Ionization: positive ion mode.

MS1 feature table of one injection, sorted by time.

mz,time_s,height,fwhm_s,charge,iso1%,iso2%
949.541,879,3.9e1,15,-,-,-
521.222,879,2.2e1,14,-,-,-
506.462,879,2.1e1,3,-,-,-
618.417,880,3.2e1,6,-,-,-
1141.535,880,3.1e1,4,-,-,-
1503.728,880,3.1e1,7,-,-,-
594.603,880,2.2e1,7,-,-,-
654.326,880,7.0e1,4,-,-,-
737.366,880,6.2e1,6,-,-,-
291.606,880,3.5e1,12,-,-,-
1247.638,880,2.2e1,4,-,-,-
335.260,880,2.2e1,4,-,-,-
617.423,881,6.6e1,4,-,-,-
625.317,881,6.3e1,8,1,44,-
754.496,881,5.6e1,6,-,-,-
599.402,881,4.2e1,6,-,-,-
497.310,881,3.9e1,7,-,-,-
547.402,881,3.6e1,7,-,-,-
740.480,881,3.4e1,6,-,-,-
811.361,881,3.3e1,6,-,-,-
633.416,881,2.9e1,16,-,-,-
513.218,881,2.4e1,3,-,-,-
705.382,881,5.0e1,7,-,-,-
599.411,881,4.7e1,9,-,-,-
600.405,881,4.7e1,5,-,-,-
624.313,881,4.6e1,5,-,-,-
433.237,881,4.5e1,11,-,-,-
547.394,881,3.9e1,5,-,-,-
383.184,881,3.5e1,5,-,-,-
665.345,881,3.4e1,8,1,51,-
624.822,881,3.2e1,3,-,-,-
269.173,881,2.4e1,3,-,-,-
625.822,881,2.2e1,7,2,123,-
691.431,882,3.3e1,6,-,-,-
503.212,882,2.8e1,8,-,-,-
616.405,882,2.5e1,3,-,-,-
620.600,882,2.4e1,7,-,-,-
184.986,882,5.4e1,10,-,-,-
291.612,882,3.4e1,20,-,-,-
537.197,882,3.3e1,9,-,-,-
685.117,882,3.0e1,3,1,43,-
512.725,882,2.9e1,9,-,-,-
562.527,883,2.5e1,5,-,-,-
1023.473,884,6.7e1,16,-,-,-
485.280,884,6.3e1,8,-,-,-
607.173,884,2.8e1,6,-,-,-
182.962,884,2.5e1,8,-,-,-
829.506,884,2.2e1,3,-,-,-
564.550,884,2.8e1,3,-,-,-
540.552,884,2.3e1,9,-,-,-
580.221,885,2.4e1,3,-,-,-
511.726,885,2.2e1,4,-,-,-
641.117,886,3.7e1,21,-,-,-
767.464,886,3.3e1,6,-,-,-
559.402,886,2.7e1,4,-,-,-
145.954,886,2.2e1,4,-,-,-
354.334,886,4.1e1,5,-,-,-
559.392,886,3.3e1,5,-,-,-
674.424,886,2.6e1,7,-,-,-
182.962,886,2.5e1,8,-,-,-
685.129,886,2.4e1,5,-,-,-
721.458,886,2.4e1,3,-,-,-
141.982,887,4.7e1,8,-,-,-
673.433,887,3.8e1,6,-,-,-
290.606,887,2.8e1,9,-,-,-
509.422,888,6.0e1,4,-,-,-
689.484,888,3.7e1,6,1,38,-
454.229,888,3.7e1,6,-,-,-
851.524,888,3.2e1,4,-,-,-
540.188,889,6.1e1,5,-,-,-
868.554,889,2.8e1,4,-,-,-
522.504,889,2.6e1,6,-,-,-
454.725,889,2.1e1,5,-,-,-
302.977,889,9.0e1,21,-,-,-
186.980,889,3.7e1,3,-,-,-
486.294,889,2.8e1,5,-,-,-
512.234,889,2.5e1,6,-,-,-
454.221,889,2.2e1,4,-,-,-
508.488,890,2.6e1,3,-,-,-
165.989,890,2.4e1,7,-,-,-
483.276,890,3.2e1,7,-,-,-
243.886,891,5.5e1,9,-,-,-
641.128,891,3.0e1,8,-,-,-
468.279,891,3.5e1,11,-,-,-
182.967,891,2.6e1,4,-,-,-
544.199,892,2.8e1,4,-,-,-
580.576,892,2.5e1,9,-,-,-
601.427,893,3.6e1,5,-,-,-
552.548,893,3.0e1,5,-,-,-
562.527,893,2.3e1,7,1,48,-
506.479,893,2.5e1,5,-,-,-
494.470,893,2.4e1,13,-,-,-
602.568,893,2.3e1,8,-,-,-
599.413,894,5.2e1,9,-,-,-
969.565,894,5.1e1,36,-,-,-
592.579,894,3.2e1,11,-,-,-
486.286,894,2.7e1,5,-,-,-
596.603,894,2.2e1,4,-,-,-
641.133,894,3.9e1,6,-,-,-
186.978,894,3.3e1,4,-,-,-
990.543,894,2.8e1,7,-,-,-
636.640,894,2.7e1,7,-,-,-
239.235,894,2.5e1,11,-,-,-
182.963,895,3.2e1,5,-,-,-
245.883,895,2.9e1,8,-,-,-
520.485,895,2.7e1,7,-,-,-
578.567,896,2.7e1,5,-,-,-
643.136,896,2.5e1,6,-,-,-
991.550,896,5.5e1,7,-,-,-
536.510,896,3.2e1,8,-,-,-
145.958,896,3.2e1,7,-,-,-
540.205,896,3.2e1,3,3,74,-
580.584,896,2.6e1,5,-,-,-
600.415,897,4.3e1,5,-,-,-
582.226,897,2.9e1,14,-,-,-
564.545,897,2.7e1,7,-,-,-
117.963,897,2.1e1,9,-,-,-
450.277,897,3.8e1,8,-,-,-
1025.471,897,3.7e1,7,-,-,-
594.585,897,3.4e1,5,-,-,-
601.413,897,2.8e1,7,-,-,-
620.614,898,3.1e1,6,-,-,-
604.574,898,2.7e1,7,-,-,-
899.529,898,2.4e1,8,-,-,-
527.230,898,2.1e1,10,-,-,-
506.257,898,5.8e1,8,-,-,-
566.562,898,3.2e1,6,1,52,-
429.258,898,2.9e1,5,-,-,-
594.598,898,2.7e1,5,-,-,-
824.540,898,2.7e1,8,-,-,-
646.625,898,2.3e1,6,-,-,-
927.242,898,2.1e1,5,-,-,-
831.516,899,5.5e1,6,-,-,-
270.087,899,5.0e1,4,-,-,-
615.410,899,3.7e1,4,-,-,-
245.230,899,3.5e1,7,-,-,-
713.211,899,2.7e1,5,-,-,-
618.586,899,2.3e1,6,-,-,-
543.202,899,9.5e1,24,-,-,-
529.254,899,7.3e1,8,-,-,-
354.339,899,6.7e1,6,-,-,-
304.972,899,5.0e1,15,-,-,-
281.248,899,4.6e1,5,-,-,-
509.280,899,4.4e1,6,-,-,-
608.608,899,3.4e1,4,-,-,-
468.270,899,2.8e1,4,-,-,-
682.140,899,2.2e1,6,-,-,-
449.263,900,9.6e1,18,-,-,-
485.287,900,9.5e1,21,-,-,-
539.197,900,8.7e1,7,-,-,-
336.324,900,4.1e1,7,-,-,-
639.398,900,3.7e1,4,-,-,-
614.403,900,3.4e1,5,-,-,-
510.509,900,2.6e1,4,-,-,-
482.465,900,2.5e1,7,-,-,-
526.529,900,2.5e1,9,-,-,-
676.674,900,2.3e1,8,-,-,-
264.241,900,3.5e1,4,-,-,-
281.244,900,3.5e1,5,-,-,-
604.579,900,3.0e1,3,-,-,-
731.491,900,3.0e1,5,-,-,-
494.475,900,2.8e1,2,-,-,-
803.447,900,2.4e1,5,-,-,-
616.574,900,2.1e1,3,-,-,-
542.202,901,7.0e1,25,-,-,-
335.168,901,3.9e1,3,-,-,-
341.161,901,3.9e1,4,-,-,-
552.535,901,3.6e1,4,-,-,-
767.459,901,3.3e1,6,1,52,-
508.479,901,3.3e1,9,-,-,-
758.539,901,2.8e1,6,-,-,-
617.409,901,2.8e1,5,-,-,-
667.377,901,2.7e1,5,-,-,-
291.619,901,2.6e1,6,-,-,-
499.327,901,2.3e1,7,-,-,-
592.580,901,3.5e1,6,-,-,-
598.452,901,3.1e1,4,-,-,-
751.438,901,2.5e1,7,-,-,-
337.275,901,2.3e1,4,-,-,-
992.555,902,3.4e1,8,-,-,-
590.562,902,2.9e1,6,-,-,-
554.561,902,2.2e1,6,-,-,-
615.395,902,2.1e1,8,-,-,-
142.989,902,3.3e1,6,-,-,-
644.613,902,2.8e1,10,-,-,-
574.530,902,2.5e1,13,-,-,-
117.963,902,2.3e1,4,-,-,-
693.426,902,2.2e1,5,-,-,-
453.781,902,2.2e1,5,-,-,-
609.274,903,7.8e1,4,-,-,-
243.885,903,7.8e1,13,1,23,-
643.254,903,5.2e1,5,1,51,-
641.138,903,3.4e1,8,1,36,-
610.268,903,3.4e1,5,-,-,-
1023.460,903,2.9e1,5,-,-,-
239.233,903,2.6e1,4,-,-,-
603.415,903,2.6e1,7,-,-,-
544.211,903,2.6e1,4,-,-,-
687.130,903,2.1e1,5,-,-,-
713.486,903,6.9e1,6,-,-,-
